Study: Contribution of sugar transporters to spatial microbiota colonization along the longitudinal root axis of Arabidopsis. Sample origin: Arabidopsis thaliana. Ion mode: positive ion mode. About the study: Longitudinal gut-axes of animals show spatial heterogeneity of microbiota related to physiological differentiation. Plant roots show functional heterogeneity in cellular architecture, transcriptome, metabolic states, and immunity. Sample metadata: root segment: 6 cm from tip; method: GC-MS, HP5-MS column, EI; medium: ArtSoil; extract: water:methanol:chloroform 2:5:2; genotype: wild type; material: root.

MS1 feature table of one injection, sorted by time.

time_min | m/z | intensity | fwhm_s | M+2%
13.61 | 276.100 | 7.4e3 | 2 | 17
13.62 | 292.145 | 6.7e3 | 2 | 17
13.62 | 218.103 | 2.5e3 | 1 | -
13.62 | 293.145 | 2.4e3 | 2 | -
13.63 | 129.074 | 2.7e3 | 3 | -
13.63 | 257.114 | 4.1e3 | 1 | -
13.67 | 204.107 | 5.3e3 | 2 | -
13.68 | 218.095 | 2.7e3 | 2 | -
13.68 | 257.112 | 3.1e3 | 1 | -
13.70 | 217.086 | 1.3e4 | 4 | -
13.70 | 126.022 | 2.4e3 | 35 | -
13.71 | 191.098 | 4.4e3 | 3 | -
13.72 | 189.084 | 4.7e3 | 3 | -
13.72 | 133.048 | 3.4e3 | 2 | -
13.72 | 218.100 | 3.2e3 | 4 | -
13.72 | 334.218 | 1.4e4 | 2 | 16
13.72 | 128.094 | 8.9e3 | 2 | -
13.72 | 258.141 | 3.8e3 | 2 | -
13.72 | 186.101 | 3.0e3 | 2 | -
13.72 | 82.069 | 2.8e3 | 2 | -
13.72 | 392.189 | 7.8e3 | 3 | 21
13.72 | 244.164 | 7.4e3 | 2 | -
13.72 | 302.135 | 7.0e3 | 3 | 14
13.72 | 172.120 | 6.1e3 | 2 | -
13.72 | 276.121 | 2.9e3 | 2 | 14
13.72 | 100.060 | 2.6e3 | 2 | -
13.73 | 217.088 | 1.4e4 | 1 | -
13.73 | 156.089 | 4.1e3 | 2 | -
13.75 | 218.091 | 3.5e3 | 1 | -
13.76 | 355.084 | 1.2e4 | 2 | 23
13.76 | 341.031 | 1.2e4 | 2 | 23
13.76 | 221.093 | 9.2e3 | 2 | 14
13.76 | 207.040 | 5.9e3 | 2 | 18
13.76 | 281.062 | 5.6e3 | 2 | -
13.76 | 401.000 | 4.5e3 | 2 | 28
13.76 | 458.991 | 2.3e3 | 2 | -
13.77 | 267.013 | 2.6e3 | 2 | -
13.79 | 218.096 | 3.3e3 | 2 | -
13.80 | 299.083 | 2.8e3 | 2 | -
13.80 | 217.086 | 1.5e4 | 4 | -
